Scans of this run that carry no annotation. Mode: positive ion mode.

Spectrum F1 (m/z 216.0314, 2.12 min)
[
57.071 | 3
72.938 | 5
76.920 | 2
88.926 | 2
113.964 | 4
157.118 | 2
175.005 | 20
193.016 | 46
198.021 | 100
216.032 | 90
]

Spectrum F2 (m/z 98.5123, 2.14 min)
[
55.935 | 10
56.943 | 100
57.936 | 3
57.943 | 4
72.938 | 55
73.938 | 2
90.948 | 13
]

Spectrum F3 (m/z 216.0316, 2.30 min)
[
57.071 | 6
63.077 | 3
172.005 | 3
175.005 | 19
192.910 | 3
193.016 | 39
198.021 | 100
216.032 | 60
]

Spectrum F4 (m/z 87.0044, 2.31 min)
[
53.003 | 4
55.935 | 6
59.931 | 5
69.071 | 54
71.941 | 3
72.938 | 100
74.998 | 2
77.999 | 12
87.005 | 51
]

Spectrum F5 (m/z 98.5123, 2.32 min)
[
55.935 | 10
56.943 | 100
57.936 | 5
57.943 | 4
72.938 | 53
73.938 | 2
90.948 | 13
]

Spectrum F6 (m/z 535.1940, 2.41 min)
[
60.081 | 5
62.946 | 3
144.102 | 6
160.006 | 5
184.953 | 80
202.964 | 24
253.795 | 4
258.990 | 17
274.073 | 37
314.872 | 4
318.064 | 100
]

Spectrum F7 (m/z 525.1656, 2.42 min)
[
100.112 | 9
174.924 | 29
192.935 | 27
217.930 | 4
233.996 | 5
248.961 | 21
252.010 | 5
266.971 | 7
269.965 | 4
281.013 | 3
308.034 | 100
314.027 | 4
326.045 | 11
422.695 | 4
522.765 | 4
]

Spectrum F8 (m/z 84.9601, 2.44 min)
[
56.966 | 100
57.034 | 9
57.071 | 2
57.936 | 6
67.055 | 2
67.936 | 6
71.953 | 51
84.960 | 93
]

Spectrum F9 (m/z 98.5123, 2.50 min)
[
55.935 | 9
56.943 | 100
57.936 | 5
57.943 | 5
72.938 | 52
73.938 | 2
81.070 | 3
90.948 | 12
]

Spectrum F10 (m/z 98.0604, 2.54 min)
[
55.019 | 11
55.935 | 7
56.943 | 100
70.066 | 3
72.938 | 29
90.948 | 2
98.060 | 5
]

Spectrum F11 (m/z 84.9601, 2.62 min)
[
56.966 | 95
57.071 | 3
57.936 | 4
67.055 | 3
67.935 | 3
71.952 | 56
84.960 | 100
]

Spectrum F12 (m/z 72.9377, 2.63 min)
[
55.055 | 10
55.935 | 15
61.011 | 1
72.938 | 100
]

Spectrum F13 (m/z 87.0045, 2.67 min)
[
53.003 | 8
55.935 | 3
58.962 | 2
59.931 | 3
67.055 | 3
69.071 | 100
71.941 | 2
72.938 | 56
74.998 | 2
77.999 | 7
87.005 | 25
]

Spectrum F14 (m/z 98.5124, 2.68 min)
[
55.935 | 10
56.943 | 100
57.936 | 6
57.943 | 5
71.050 | 3
72.938 | 50
73.938 | 2
81.070 | 6
90.948 | 13
]

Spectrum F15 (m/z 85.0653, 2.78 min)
[
56.966 | 100
57.071 | 3
57.936 | 3
67.055 | 3
67.935 | 2
71.953 | 48
85.065 | 2
]

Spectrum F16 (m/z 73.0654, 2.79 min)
[
55.055 | 90
55.935 | 100
58.042 | 4
61.011 | 8
62.990 | 7
73.065 | 44
]

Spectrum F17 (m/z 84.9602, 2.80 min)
[
56.966 | 95
57.071 | 3
57.936 | 2
67.055 | 4
67.936 | 2
71.952 | 51
84.960 | 100
]

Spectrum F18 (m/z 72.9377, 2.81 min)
[
53.039 | 1
55.055 | 16
55.935 | 15
58.042 | 1
61.011 | 2
62.990 | 1
72.938 | 100
]

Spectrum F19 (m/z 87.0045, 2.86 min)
[
53.003 | 7
55.019 | 4
59.050 | 3
69.071 | 100
72.938 | 28
77.999 | 3
87.005 | 12
]

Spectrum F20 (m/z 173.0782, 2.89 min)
[
53.956 | 2
57.071 | 9
70.881 | 2
72.082 | 2
76.872 | 2
90.904 | 6
98.963 | 2
113.999 | 2
131.930 | 26
149.941 | 15
173.078 | 100
]

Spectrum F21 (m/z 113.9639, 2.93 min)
[
72.938 | 100
90.948 | 20
113.964 | 15
]

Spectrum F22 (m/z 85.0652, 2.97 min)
[
56.966 | 100
57.071 | 2
67.055 | 3
71.952 | 56
85.065 | 3
]

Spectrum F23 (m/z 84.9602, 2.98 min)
[
56.966 | 95
67.055 | 3
71.952 | 51
84.960 | 100
]

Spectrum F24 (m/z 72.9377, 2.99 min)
[
53.039 | 1
55.055 | 21
55.935 | 15
58.042 | 1
61.011 | 2
62.990 | 2
72.938 | 100
]

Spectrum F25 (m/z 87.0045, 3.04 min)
[
53.003 | 6
67.055 | 2
69.071 | 100
72.938 | 19
87.005 | 8
]

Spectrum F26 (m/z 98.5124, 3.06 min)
[
55.055 | 2
55.935 | 9
56.943 | 100
57.936 | 6
57.943 | 5
72.938 | 54
79.055 | 4
81.070 | 13
90.948 | 12
]

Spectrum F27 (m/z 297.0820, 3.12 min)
[
73.048 | 4
81.045 | 4
91.058 | 5
92.030 | 3
106.864 | 2
122.071 | 100
150.066 | 3
188.119 | 3
225.043 | 5
265.020 | 8
267.000 | 5
269.107 | 8
281.051 | 50
283.031 | 38
]

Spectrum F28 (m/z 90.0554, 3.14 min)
[
55.935 | 3
71.930 | 93
72.081 | 23
72.938 | 100
90.056 | 6
]

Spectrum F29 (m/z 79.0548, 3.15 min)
[
51.024 | 9
53.039 | 41
55.019 | 2
56.966 | 19
57.936 | 3
58.505 | 10
60.987 | 3
61.011 | 20
62.019 | 6
63.998 | 70
67.511 | 11
68.615 | 2
72.938 | 2
76.516 | 3
77.039 | 9
79.055 | 100
]

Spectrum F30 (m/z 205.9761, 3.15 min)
[
55.935 | 5
56.966 | 100
179.997 | 16
198.007 | 12
]

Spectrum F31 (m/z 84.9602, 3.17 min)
[
56.966 | 94
57.071 | 3
67.055 | 3
71.952 | 55
84.960 | 100
]

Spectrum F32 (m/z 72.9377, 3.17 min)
[
53.003 | 1
53.039 | 1
55.055 | 30
55.935 | 15
56.058 | 3
56.966 | 1
58.042 | 1
61.011 | 4
62.990 | 2
72.938 | 100
]

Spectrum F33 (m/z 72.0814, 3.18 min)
[
53.039 | 4
55.055 | 100
56.050 | 6
57.058 | 26
72.081 | 96
]

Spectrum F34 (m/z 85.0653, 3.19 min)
[
56.966 | 100
57.071 | 3
67.055 | 3
71.953 | 52
85.065 | 3
]

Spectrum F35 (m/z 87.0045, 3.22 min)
[
53.003 | 8
59.050 | 3
69.071 | 100
72.938 | 17
87.005 | 9
]

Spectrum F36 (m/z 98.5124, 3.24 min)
[
55.055 | 3
55.935 | 10
56.943 | 100
56.966 | 2
57.936 | 7
57.943 | 4
72.938 | 49
73.938 | 2
79.055 | 4
81.070 | 15
90.948 | 11
]

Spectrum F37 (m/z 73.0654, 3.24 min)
[
53.003 | 2
53.039 | 5
55.055 | 100
55.935 | 52
56.058 | 3
58.042 | 3
61.011 | 11
62.990 | 6
73.065 | 39
]

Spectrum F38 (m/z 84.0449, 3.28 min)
[
53.064 | 2
55.055 | 4
56.050 | 42
56.058 | 12
56.966 | 3
71.100 | 2
71.953 | 3
84.045 | 100
]

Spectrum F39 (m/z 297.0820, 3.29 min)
[
51.042 | 2
73.048 | 10
81.045 | 3
91.058 | 11
92.031 | 3
103.967 | 3
122.071 | 100
182.909 | 3
205.145 | 4
225.044 | 9
265.019 | 5
266.999 | 10
269.107 | 8
281.051 | 69
283.030 | 44
]

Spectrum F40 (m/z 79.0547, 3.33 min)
[
51.024 | 6
53.003 | 2
53.039 | 39
55.019 | 2
56.966 | 16
57.936 | 2
58.505 | 4
61.011 | 23
62.019 | 4
62.991 | 2
63.998 | 70
67.511 | 9
68.916 | 2
74.938 | 2
75.405 | 2
76.516 | 4
77.039 | 8
79.055 | 100
]

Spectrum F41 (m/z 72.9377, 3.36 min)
[
53.039 | 1
55.055 | 34
55.935 | 14
58.042 | 1
61.011 | 4
62.990 | 2
64.027 | 1
72.938 | 100
]

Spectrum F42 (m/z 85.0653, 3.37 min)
[
56.966 | 100
57.071 | 2
67.055 | 4
71.953 | 54
85.065 | 3
]

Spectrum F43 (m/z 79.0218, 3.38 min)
[
51.024 | 6
53.003 | 3
53.039 | 40
54.941 | 2
56.966 | 15
57.935 | 3
58.505 | 8
60.987 | 2
61.011 | 21
61.052 | 2
62.019 | 4
63.998 | 71
65.267 | 2
67.511 | 14
74.938 | 4
76.516 | 3
77.039 | 11
79.022 | 100
]

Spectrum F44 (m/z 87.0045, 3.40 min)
[
53.003 | 9
59.050 | 2
67.055 | 2
69.071 | 100
72.938 | 22
77.999 | 3
87.005 | 7
]

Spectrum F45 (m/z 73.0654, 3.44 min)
[
53.039 | 5
55.055 | 100
55.935 | 59
58.042 | 4
61.011 | 13
62.990 | 6
73.065 | 46
]

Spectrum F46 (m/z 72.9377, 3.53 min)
[
53.039 | 2
55.055 | 37
55.935 | 16
58.042 | 2
61.011 | 4
62.990 | 2
72.938 | 100
]

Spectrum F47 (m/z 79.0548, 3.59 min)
[
50.016 | 1
51.024 | 7
53.039 | 41
55.019 | 2
56.966 | 5
58.505 | 2
61.011 | 5
62.019 | 2
63.998 | 19
67.511 | 2
74.938 | 1
76.516 | 1
77.039 | 9
79.055 | 100
]

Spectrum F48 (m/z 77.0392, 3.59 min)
[
50.016 | 14
51.024 | 100
53.039 | 30
56.966 | 3
59.931 | 3
70.942 | 2
77.039 | 29
]

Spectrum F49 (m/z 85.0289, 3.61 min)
[
56.966 | 100
57.034 | 21
57.071 | 3
67.055 | 4
71.953 | 50
85.029 | 36
]

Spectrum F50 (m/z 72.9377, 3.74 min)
[
53.039 | 1
53.947 | 1
55.055 | 29
55.935 | 14
56.975 | 1
61.011 | 4
62.990 | 2
72.938 | 100
]

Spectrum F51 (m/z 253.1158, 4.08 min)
[
83.029 | 8
92.031 | 7
98.985 | 33
153.100 | 100
160.890 | 7
165.100 | 11
253.115 | 62
]

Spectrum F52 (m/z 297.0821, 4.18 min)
[
73.048 | 15
85.001 | 7
91.058 | 20
108.140 | 7
110.128 | 7
135.042 | 17
178.824 | 7
185.042 | 8
225.044 | 18
281.051 | 100
283.030 | 92
]

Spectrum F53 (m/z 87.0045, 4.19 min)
[
53.003 | 7
55.019 | 2
55.935 | 3
58.961 | 2
59.050 | 3
67.055 | 3
69.071 | 100
72.938 | 52
77.999 | 4
87.005 | 20
]

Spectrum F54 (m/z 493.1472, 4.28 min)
[
161.985 | 10
202.107 | 82
216.031 | 2
217.975 | 2
220.118 | 4
226.016 | 8
233.022 | 2
234.043 | 8
244.027 | 23
246.042 | 2
256.026 | 52
274.037 | 100
292.048 | 47
345.074 | 14
363.084 | 3
427.116 | 3
457.127 | 8
]

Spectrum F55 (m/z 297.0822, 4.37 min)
[
73.047 | 19
91.058 | 11
150.988 | 11
168.014 | 10
225.043 | 18
244.084 | 11
262.731 | 11
281.051 | 100
283.031 | 90
]

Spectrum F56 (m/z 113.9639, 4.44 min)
[
72.938 | 100
90.948 | 35
113.964 | 14
]

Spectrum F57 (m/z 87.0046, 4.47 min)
[
53.003 | 7
55.935 | 3
56.966 | 2
59.050 | 3
69.071 | 100
71.941 | 2
72.938 | 62
74.998 | 2
77.999 | 7
87.005 | 25
]

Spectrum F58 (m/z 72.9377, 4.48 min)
[
53.039 | 1
55.055 | 30
55.935 | 15
58.042 | 1
61.011 | 4
62.990 | 2
72.938 | 100
]

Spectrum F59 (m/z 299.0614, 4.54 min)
[
72.082 | 2
81.014 | 2
110.943 | 2
172.980 | 2
221.911 | 2
236.183 | 2
281.051 | 20
283.028 | 4
285.029 | 5
299.062 | 100
]

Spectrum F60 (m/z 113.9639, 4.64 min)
[
72.938 | 100
90.948 | 30
113.964 | 15
]

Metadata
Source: Caenorhabditis elegans
Mass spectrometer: Q Exactive HF
Method: MS2 acquisition: top5
Genotype: wild type (N2)
Material: worm body (endo-metabolome)
Study: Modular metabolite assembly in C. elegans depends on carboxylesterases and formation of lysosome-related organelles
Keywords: metabolomics, C. elegans, carboxylesterase, biosynthesis, Lysosome related organelles, Gut granules
MassIVE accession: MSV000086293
